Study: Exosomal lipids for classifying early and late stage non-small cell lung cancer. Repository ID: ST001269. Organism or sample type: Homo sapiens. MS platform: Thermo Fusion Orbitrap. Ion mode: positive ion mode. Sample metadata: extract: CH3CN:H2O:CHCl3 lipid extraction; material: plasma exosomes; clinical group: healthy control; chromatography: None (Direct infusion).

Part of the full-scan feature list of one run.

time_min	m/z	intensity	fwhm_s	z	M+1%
1.23	788.672	4.2e4	59	-	-
1.32	1212.590	5.0e4	32	-	-
1.32	209.154	4.5e4	75	-	-
1.32	356.372	4.2e4	70	-	-
1.32	693.454	4.2e4	48	-	-
1.32	796.621	4.1e4	65	-	-
1.41	278.211	5.1e4	43	-	-
1.41	698.614	5.0e4	59	-	-
1.41	299.162	4.7e4	65	-	-
1.41	273.298	4.5e4	65	-	-
1.41	625.926	4.2e4	38	-	-
1.58	566.889	4.7e5	59	-	-
1.58	531.690	5.8e4	48	-	-
1.58	429.089	5.7e4	48	-	-
1.58	614.418	5.5e4	65	-	-
1.58	388.342	5.2e4	48	-	-
1.58	420.885	5.0e4	38	-	-
1.58	846.755	3.9e4	48	-	-
1.67	761.588	3.0e5	43	-	-
1.67	876.802	2.0e5	70	-	-
1.67	673.590	6.7e4	86	-	-
1.67	703.408	6.0e4	59	-	-
1.67	922.734	5.8e4	65	-	-
1.67	414.270	5.1e4	75	-	-
1.67	640.833	4.8e4	38	-	-
1.67	540.889	4.6e4	48	-	-
1.67	701.559	4.3e4	54	-	-
1.67	822.482	4.3e4	38	-	-
1.67	356.069	4.3e4	70	-	-
1.76	838.838	8.6e4	43	-	-
1.76	556.860	6.5e4	70	-	-
1.76	488.872	6.2e4	43	-	-
1.76	731.606	4.4e4	70	-	-
1.76	441.413	4.2e4	75	-	-
1.76	732.554	4.2e4	38	-	-
1.76	1000.788	4.1e4	48	-	-
1.76	896.770	4.1e4	27	-	-
1.76	1024.882	3.3e4	22	-	-
1.85	504.858	6.4e4	48	-	-
1.85	670.641	6.0e4	75	-	-
1.85	340.212	5.4e4	75	-	-
1.85	605.736	5.2e4	59	-	-
1.85	766.575	5.2e4	59	-	-
1.85	214.180	4.9e4	70	-	-
1.85	664.438	4.8e4	27	-	-
1.85	410.472	4.7e4	54	-	-
1.85	690.549	4.5e4	32	-	-
1.85	229.199	3.7e4	32	-	-
1.85	302.269	3.4e4	22	-	-
1.94	195.102	1.7e6	54	1	9
1.94	650.850	2.4e5	54	-	-
1.94	702.864	2.3e5	54	-	-
1.94	718.837	1.8e5	54	-	-
1.94	770.851	1.3e5	65	-	-
1.94	624.847	7.0e4	38	-	-
1.94	329.207	6.1e4	65	-	-
1.94	572.845	6.0e4	38	-	-
1.94	854.812	6.0e4	48	-	-
1.94	203.107	5.5e4	65	-	-
1.94	520.832	5.2e4	43	-	-
1.94	572.834	5.2e4	43	-	-
1.94	836.616	4.9e4	59	-	-
1.94	227.164	4.6e4	43	-	-
1.94	588.819	4.2e4	43	-	-
2.03	703.416	6.6e4	70	-	-
2.03	452.844	3.6e4	43	-	-
2.12	786.825	8.5e4	54	-	-
2.12	1213.550	7.1e4	32	-	-
2.12	656.807	5.0e4	27	-	-
2.12	271.319	4.4e4	38	-	-
2.12	195.138	4.4e4	43	-	-
2.12	237.148	3.7e4	32	-	-
2.21	1213.561	9.5e4	32	-	-
2.21	173.449	8.2e4	32	-	-
2.30	204.089	1.4e5	16	-	-
2.30	204.084	8.8e4	22	-	-
2.49	200.062	1.0e3	23	-	-
2.49	190.065	8.8e2	23	-	-
2.49	219.080	5.9e2	23	-	-
2.49	178.078	5.9e2	23	-	-
2.59	206.109	6.8e2	23	-	-
2.59	205.088	6.1e2	23	-	-
2.59	190.073	5.9e2	23	-	-
2.69	202.078	6.1e5	23	1	0
2.69	214.065	1.0e3	23	-	-
2.98	220.182	1.1e6	17	-	-
2.98	205.159	9.2e5	17	-	-
3.07	388.254	1.1e6	38	1	15
3.07	548.504	1.1e6	27	1	39
3.07	344.228	1.0e6	38	1	12
3.07	220.178	8.2e5	173	-	-
3.07	300.202	7.6e5	32	1	8
3.07	195.123	3.7e5	38	-	-
3.07	327.201	3.5e5	27	-	-
3.07	516.302	1.8e5	33	-	-
3.07	608.473	1.0e5	38	-	-
3.07	648.380	7.6e4	44	-	-
3.07	256.263	7.2e4	65	-	-
3.07	766.504	6.6e4	44	-	-
3.07	299.162	6.4e4	102	-	-
3.07	553.459	6.4e4	22	-	-
3.07	430.265	6.2e4	22	-	-
3.07	299.314	6.1e4	81	-	-
3.07	337.329	6.0e4	32	-	-
3.07	386.238	5.2e4	59	-	-
3.07	229.272	5.2e4	129	-	-
3.07	414.321	5.1e4	65	-	-
3.07	312.326	5.0e4	118	-	-
3.16	432.280	8.9e5	44	1	19
3.16	236.177	5.9e5	43	1	15
3.16	569.433	3.7e5	49	1	33
3.16	404.329	3.4e5	32	1	27
3.16	530.465	2.5e5	48	-	-
3.16	264.208	2.5e5	43	-	-
3.16	371.228	2.1e5	33	-	-
3.16	291.136	1.8e5	32	-	-
3.16	599.444	1.8e5	167	1	37
3.16	432.360	1.8e5	27	-	-
3.16	472.275	1.7e5	33	-	-
3.16	812.616	1.5e5	38	-	-
3.16	560.328	1.5e5	44	-	-
3.16	428.249	1.3e5	27	-	-
3.16	442.285	1.2e5	43	-	-
3.16	564.499	1.2e5	43	-	-
3.16	604.354	1.2e5	27	-	-
3.16	470.316	9.4e4	32	-	-
3.16	180.115	9.1e4	48	-	-
3.16	564.447	7.8e4	49	-	-
3.16	384.223	7.7e4	27	-	-
3.16	434.357	7.5e4	22	-	-
3.16	652.500	7.4e4	22	-	-
3.16	586.431	7.4e4	48	-	-
3.16	476.395	7.3e4	38	-	-
3.16	217.084	6.3e4	39	-	-
3.16	474.402	6.2e4	32	-	-
3.16	390.313	6.2e4	27	-	-
3.16	590.401	6.2e4	49	-	-
3.16	524.850	5.8e4	92	-	-
3.16	474.291	5.7e4	16	-	-
3.16	253.180	5.5e4	48	-	-
3.16	259.282	5.5e4	280	-	-
3.16	415.254	5.4e4	27	-	-
3.16	854.584	5.3e4	86	-	-
3.16	568.876	5.1e4	22	-	-
3.16	684.203	5.1e4	210	-	-
3.16	231.159	5.1e4	102	-	-
3.16	791.569	4.9e4	102	-	-
3.16	854.558	4.7e4	87	-	-
3.16	464.374	4.6e4	81	-	-
3.16	518.317	4.5e4	27	-	-
3.16	414.270	4.3e4	54	-	-
3.16	832.545	4.3e4	22	-	-
3.16	533.457	4.1e4	38	-	-
3.16	503.377	3.6e4	38	-	-
3.25	329.207	1.2e5	38	-	-
3.25	259.916	1.0e5	43	-	-
3.25	340.212	8.8e4	43	-	-
3.25	222.161	6.0e4	48	-	-
3.25	225.148	5.8e4	86	-	-
3.25	194.126	4.7e4	92	-	-
3.25	566.570	4.5e4	81	-	-
3.25	567.418	4.4e4	32	-	-
3.25	485.290	3.6e4	44	-	-
3.25	433.331	3.6e4	48	-	-
3.34	202.078	3.3e6	415	-	-
3.34	167.070	2.6e5	22	-	-
3.34	312.181	1.7e5	38	-	-
3.34	179.107	1.5e5	59	-	-
3.34	163.112	1.2e5	81	-	-
3.34	243.942	1.1e5	48	-	-
3.34	480.868	9.9e4	32	-	-
3.34	315.136	9.7e4	38	-	-
3.34	616.843	9.0e4	22	-	-
3.34	258.138	9.0e4	38	-	-
3.34	464.894	8.4e4	38	-	-
3.34	180.138	7.8e4	75	-	-
3.34	327.903	7.7e4	32	-	-
3.34	532.882	7.5e4	22	-	-
3.34	565.846	6.8e4	27	-	-
3.34	557.870	6.7e4	92	-	-
3.34	684.830	6.2e4	22	-	-
3.34	195.138	6.1e4	97	-	-
3.34	600.869	5.5e4	22	-	-
3.34	497.858	4.9e4	27	-	-
3.34	207.174	4.5e4	59	-	-
3.34	502.674	4.4e4	33	-	-
3.34	336.121	4.3e4	32	-	-
3.34	796.621	4.1e4	44	-	-
3.34	722.981	4.1e4	54	-	-
3.34	238.144	4.0e4	48	-	-
3.34	601.645	3.6e4	33	-	-
3.43	689.563	1.6e5	232	-	-
3.43	463.878	1.4e5	48	-	-
3.43	531.865	1.1e5	43	-	-
3.43	667.840	1.0e5	65	-	-
3.43	615.827	8.9e4	27	-	-
3.43	735.828	8.7e4	54	-	-
3.43	479.852	8.3e4	43	-	-
3.43	547.839	7.8e4	38	-	-
3.43	258.899	7.6e4	140	-	-
